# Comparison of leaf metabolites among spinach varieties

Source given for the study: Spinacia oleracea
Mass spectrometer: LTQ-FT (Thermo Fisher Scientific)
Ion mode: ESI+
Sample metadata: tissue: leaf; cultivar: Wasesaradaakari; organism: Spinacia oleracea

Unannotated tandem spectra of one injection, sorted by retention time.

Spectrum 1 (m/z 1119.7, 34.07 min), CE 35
MZ        Rel. Int.
417.3     46
511.6     16
517.3     21
549.2     33
795.3     100
809.4     48
921.6     18
956.5     94
957.3     35
962.7     17
972.2     39
1083.2    38
1101.5    32

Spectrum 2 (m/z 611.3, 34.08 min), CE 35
MZ        Rel. Int.
174.3     4
175.3     2
192.1     2
195.1     16
196.1     12
197.2     6
236.3     7
237.3     5
336.2     3
337.2     3
338.2     3
348.4     2
365.2     5
366.2     9
367.3     11
368.3     3
369.2     7
370.3     8
397.2     38
398.3     75
399.2     81
415.3     3
435.3     2
436.3     6
437.3     11
438.3     12
448.3     21
449.2     68
450.2     100
560.6     4
562.2     3
578.7     11
579.3     33
582.1     2
593.3     7
594.3     6

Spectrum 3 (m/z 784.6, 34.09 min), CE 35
MZ        Rel. Int.
345.0     10
352.0     12
360.2     8
387.2     3
454.5     33
502.2     75
504.3     100
520.6     41
522.7     15
654.9     7
699.3     15
705.6     8
737.9     12
738.6     23
753.0     15

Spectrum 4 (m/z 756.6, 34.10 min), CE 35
MZ        Rel. Int.
377.3     6
470.2     11
478.4     96
491.6     2
496.5     28
500.4     100
503.8     7
518.4     26
573.4     7
578.0     25
594.3     2
609.1     7
645.4     4
708.0     5
709.8     9
720.0     14
736.2     3
737.5     9
738.4     14

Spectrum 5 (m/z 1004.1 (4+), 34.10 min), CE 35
MZ        Rel. Int.
346.4     36
427.7     100
478.4     47
510.4     12
742.6     11
842.4     9
1065.2    44
1393.4    34
1619.9    17

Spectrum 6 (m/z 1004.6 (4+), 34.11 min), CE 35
MZ        Rel. Int.
407.5     32
542.1     21
570.4     9
609.6     20
682.4     13
722.5     42
793.9     27
823.1     29
834.4     14
866.3     96
868.5     18
872.0     100
872.6     53
877.9     6
922.2     59
954.1     32
958.6     49
976.3     15
985.7     25
986.4     5
987.4     38
1087.2    24
1106.4    11
1127.5    41
1136.5    28
1137.2    81
1142.5    8
1204.5    27
1206.0    19
1264.6    26
1418.5    24
1422.9    59

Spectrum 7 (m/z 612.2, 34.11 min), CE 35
MZ        Rel. Int.
175.4     3
195.1     9
196.2     21
197.2     5
236.3     4
237.1     4
335.3     5
338.5     4
355.2     7
366.3     7
367.3     10
368.6     8
369.3     11
370.2     13
371.3     3
397.2     31
398.2     71
399.2     76
400.3     49
436.1     7
437.2     14
438.1     17
439.1     8
448.2     8
449.1     53
450.2     100
451.3     56
555.4     3
562.4     6
563.2     5
578.2     4
579.2     25
580.2     27
580.9     4
594.2     15
595.3     5

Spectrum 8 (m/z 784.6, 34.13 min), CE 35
MZ        Rel. Int.
318.4     19
339.4     8
365.0     12
445.4     33
453.2     37
454.4     28
477.4     34
500.4     7
502.5     68
504.2     32
520.3     49
522.2     100
554.0     53
555.7     32
558.3     7
564.3     13
599.6     33
601.8     6
609.2     49
622.3     42
643.6     8
654.9     12
716.8     59
766.2     25

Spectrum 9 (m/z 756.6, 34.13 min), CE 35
MZ        Rel. Int.
294.7     13
309.9     3
320.1     3
332.4     7
335.3     10
350.9     10
425.6     11
441.0     6
478.4     53
496.3     100
500.2     80
502.4     3
573.5     34
609.2     8
710.4     24

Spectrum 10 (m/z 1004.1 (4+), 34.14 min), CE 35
MZ        Rel. Int.
308.2     12
427.6     14
706.2     44
726.4     100
852.3     49
995.7     77
1115.0    25
1241.6    17
1953.2    9

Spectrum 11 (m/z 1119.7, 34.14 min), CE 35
MZ        Rel. Int.
472.8     34
527.3     31
597.2     100
840.5     21

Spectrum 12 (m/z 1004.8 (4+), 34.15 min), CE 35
MZ        Rel. Int.
570.6     31
650.6     35
710.5     36
765.4     34
767.1     22
781.5     17
800.6     26
802.8     24
832.0     43
872.7     25
885.0     49
895.3     28
907.9     100
914.9     26
946.7     20
958.3     69
959.0     31
970.3     19
986.4     33
1014.8    44
1033.1    45
1049.7    34
1051.1    37
1064.2    35
1065.2    42
1101.0    32
1101.7    22
1128.2    59
1129.6    21
1136.8    62
1141.7    21
1170.3    78
1171.0    67
1171.8    26
1206.3    23
1243.5    48

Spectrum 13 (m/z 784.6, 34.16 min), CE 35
MZ        Rel. Int.
317.4     13
445.4     9
451.8     9
453.4     16
454.4     19
474.1     7
479.5     13
500.5     34
501.6     6
502.3     100
504.5     78
520.4     26
522.3     17
524.7     29
573.0     16
575.3     14
599.9     24
601.5     31
610.5     4
614.5     8
622.7     13
643.2     20
654.3     17
669.5     7
704.8     5
705.5     10
713.5     9
737.4     8
738.2     17

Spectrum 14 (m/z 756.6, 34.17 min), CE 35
MZ        Rel. Int.
252.1     10
471.4     4
478.4     34
496.4     41
500.3     100
509.3     27
518.6     12
519.3     3
534.1     15
548.3     14
553.3     13
570.5     26
576.3     6
580.6     29
590.7     7
601.8     16
614.7     10
615.6     5
658.7     10
660.6     3
682.5     9
692.2     6
710.4     28
724.4     13
739.4     5

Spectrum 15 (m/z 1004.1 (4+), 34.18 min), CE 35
MZ        Rel. Int.
662.6     16
723.4     6
726.5     25
754.2     9
755.2     56
842.5     45
857.1     100
895.1     12
903.0     20
931.0     31
944.7     10
957.7     52
961.2     41
968.2     23
986.3     19
987.1     24
1050.7    80
1054.7    19
1064.1    12
1101.2    51
1104.6    48
1141.9    65
1170.9    51
1197.3    51
1275.3    59
1390.2    15

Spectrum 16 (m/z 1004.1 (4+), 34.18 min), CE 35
MZ        Rel. Int.
903.7     12
958.4     100
1157.3    52

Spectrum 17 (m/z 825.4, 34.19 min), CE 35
MZ        Rel. Int.
253.2     3
313.1     3
314.3     1
396.1     6
411.8     4
458.2     3
477.4     4
479.3     11
487.2     4
500.2     21
501.4     2
509.2     2
522.4     6
553.7     100
568.0     3
668.8     3
684.8     1
693.2     6
732.8     7
779.4     35
781.5     4
785.2     2
786.1     2
793.7     7
803.0     17
807.5     3
809.3     3
810.4     3

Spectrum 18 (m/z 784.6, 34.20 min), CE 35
MZ        Rel. Int.
368.3     7
419.7     27
445.2     6
446.3     20
454.2     14
468.5     11
488.2     17
500.2     16
502.3     59
503.2     7
504.4     100
520.4     48
522.3     23
553.4     32
584.1     15
601.3     5
612.6     14
622.5     27
640.2     35
642.5     10
643.7     4
671.1     6
683.2     5
737.6     20
756.9     11
766.9     3

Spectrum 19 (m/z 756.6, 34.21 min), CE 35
MZ        Rel. Int.
330.2     5
353.6     26
478.3     49
495.7     6
496.5     74
500.2     100
505.1     32
517.9     14
573.2     78
591.9     19
607.8     83
615.6     23
706.7     53
710.1     11
716.2     49

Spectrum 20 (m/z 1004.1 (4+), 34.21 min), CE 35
MZ        Rel. Int.
478.3     21
500.3     14
766.5     49
767.3     35
806.3     56
849.4     26
871.4     44
880.8     35
894.7     53
932.9     14
957.8     47
980.4     74
984.3     45
986.3     23
1050.4    61
1114.3    49
1161.5    96
1200.4    14
1205.6    100
1242.5    34
1373.6    90
1473.9    16

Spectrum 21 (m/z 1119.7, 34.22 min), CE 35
MZ        Rel. Int.
594.1     100
683.4     19
713.6     28
791.8     64
936.1     49
943.2     18

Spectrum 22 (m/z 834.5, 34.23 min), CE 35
MZ        Rel. Int.
243.3     4
261.3     11
313.2     53
317.3     10
335.3     41
451.0     4
465.4     5
469.0     6
472.3     6
489.3     5
539.2     40
554.5     20
561.2     28
572.9     10
573.5     82
590.6     5
591.3     69
608.2     7
627.5     4
642.6     7
682.4     4
695.9     20
696.6     4
745.2     5
752.4     33
763.4     13
781.2     19
783.0     5
787.1     5
789.2     5
793.9     8
798.8     8
799.5     26
802.7     61
810.5     4
817.1     100

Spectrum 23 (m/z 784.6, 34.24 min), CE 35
MZ        Rel. Int.
264.0     6
378.2     14
409.4     8
443.1     4
445.5     3
453.4     24
502.5     50
503.3     19
504.2     80
520.5     100
522.0     2
522.6     12
539.4     5
553.2     25
585.2     10
599.8     16
601.3     13
603.8     19
614.4     5
643.4     30
702.9     28
762.0     3
766.3     4

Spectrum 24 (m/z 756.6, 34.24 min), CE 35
MZ        Rel. Int.
332.3     5
335.1     6
373.2     4
393.7     9
477.4     11
478.4     50
491.3     9
496.3     21
500.2     100
548.4     10
571.1     3
573.3     6
574.0     5
578.3     4
580.3     11
599.5     25
609.2     12
616.4     14
638.9     21
644.0     6
693.2     10
720.4     17
722.0     3
737.6     35

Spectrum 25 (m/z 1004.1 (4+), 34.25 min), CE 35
MZ        Rel. Int.
595.5     53
841.4     100
1024.4    76

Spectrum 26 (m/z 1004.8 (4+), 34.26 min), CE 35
MZ        Rel. Int.
556.5     21
570.2     19
735.7     16
766.3     39
802.4     16
848.6     29
850.5     38
857.4     35
866.1     32
867.0     38
872.3     56
875.3     19
902.4     15
908.4     57
940.0     18
958.0     100
975.9     17
1041.9    31
1050.0    27
1050.7    29
1055.8    15
1059.1    34
1063.4    20
1064.5    23
1066.4    19
1100.3    37
1101.0    16
1113.9    31
1137.2    28
1142.6    27
1171.4    83
1206.6    22
1242.9    17
1387.0    22
1488.4    17
1629.8    14

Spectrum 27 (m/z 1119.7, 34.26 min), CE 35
MZ        Rel. Int.
523.6     49
662.6     72
665.1     39
679.4     12
812.2     41
822.6     51
1101.1    100

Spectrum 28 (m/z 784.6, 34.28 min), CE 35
MZ        Rel. Int.
332.4     19
369.3     7
373.4     8
427.9     16
445.3     29
458.5     3
470.5     13
502.4     100
503.3     8
504.4     57
522.2     55
526.0     6
539.8     5
545.5     12
562.7     11
573.5     2
575.3     8
598.6     13
599.4     11
601.7     33
725.1     6
728.6     8
764.3     4
765.3     5

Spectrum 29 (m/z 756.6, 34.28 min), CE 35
MZ        Rel. Int.
274.0     26
330.3     11
341.5     3
366.4     8
424.4     6
438.5     19
445.1     9
478.6     58
492.1     20
496.5     77
500.5     100
518.1     5
579.8     4
588.9     12
600.6     4
637.7     24
709.9     55
724.5     5

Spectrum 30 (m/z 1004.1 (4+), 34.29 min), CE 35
MZ        Rel. Int.
309.6     100
368.6     39
569.0     34
748.3     96
906.9     69
942.2     17
1101.0    24
1502.8    40

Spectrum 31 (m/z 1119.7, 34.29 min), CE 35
MZ        Rel. Int.
532.5     73
535.5     59
556.3     44
957.7     68
990.1     66
1031.2    100
1101.3    37

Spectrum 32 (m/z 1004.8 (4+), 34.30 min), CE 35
MZ        Rel. Int.
397.3     11
541.7     13
695.7     9
738.2     32
757.7     39
773.3     8
828.5     31
842.5     10
865.9     100
866.5     20
907.7     11
929.7     13
935.9     11
937.9     10
957.8     51
958.8     31
979.8     22
984.5     32
985.4     29
986.5     14
990.8     18
1019.5    36
1050.0    42
1051.1    85
1051.8    27
1055.8    12
1063.7    15
1142.4    62
1143.2    26
1171.6    24
1193.0    33
1193.6    43
1205.4    33
1270.2    18
1271.8    27
1916.4    11

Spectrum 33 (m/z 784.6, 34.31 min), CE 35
MZ        Rel. Int.
300.5     7
329.0     7
357.8     7
454.6     5
502.5     26
504.4     21
519.6     5
520.4     16
522.5     100
575.8     7
599.6     21
601.4     8
622.4     11
643.4     4
644.0     15
681.4     7
732.3     9
738.8     10
765.5     5

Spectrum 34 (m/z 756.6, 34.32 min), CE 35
MZ        Rel. Int.
234.3     5
249.2     5
250.0     16
410.0     27
478.1     72
496.4     100
500.3     52
515.1     13
518.2     42
538.3     16
551.6     23
584.4     14
608.8     19
628.0     39
679.9     11
685.2     4
691.4     9
709.6     19
711.7     5
736.4     15
737.4     6
738.4     9

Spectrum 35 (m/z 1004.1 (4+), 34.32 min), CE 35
MZ        Rel. Int.
328.3     85
531.9     100
957.6     85

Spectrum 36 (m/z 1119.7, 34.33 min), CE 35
MZ        Rel. Int.
486.3     100
628.5     66
751.5     56
812.2     89
939.2     46
972.1     38
1044.6    43
1101.3    53

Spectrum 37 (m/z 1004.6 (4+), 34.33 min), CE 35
MZ        Rel. Int.
358.0     16
438.3     13
606.7     22
662.3     100
682.5     10
765.4     12
926.2     23
929.9     48
935.6     23
958.4     7
959.0     32
984.9     15
1050.0    30
1055.9    67
1114.7    26
1162.3    48
1197.5    17
1206.1    32
1218.5    16
1416.1    54
1603.5    34

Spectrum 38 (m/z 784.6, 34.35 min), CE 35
MZ        Rel. Int.
316.1     19
330.4     49
445.5     19
453.3     10
454.3     36
478.6     5
480.2     5
500.4     20
502.4     69
504.1     100
506.4     10
520.2     53
521.9     29
599.5     27
601.4     16
602.0     32
612.7     28
637.6     18
643.3     18
740.3     54
766.3     10
767.2     26

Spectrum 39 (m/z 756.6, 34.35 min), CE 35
MZ        Rel. Int.
225.4     17
261.5     6
290.3     21
318.4     9
477.5     22
478.4     90
496.2     93
500.2     100
517.8     6
520.0     20
573.4     64
576.0     24
597.8     19
614.4     7
619.0     37
624.1     14
655.1     21
702.8     17
708.7     43
710.2     28
712.3     6
738.2     22

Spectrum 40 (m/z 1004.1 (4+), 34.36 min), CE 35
MZ        Rel. Int.
432.0     61
620.3     29
932.6     100
985.8     40
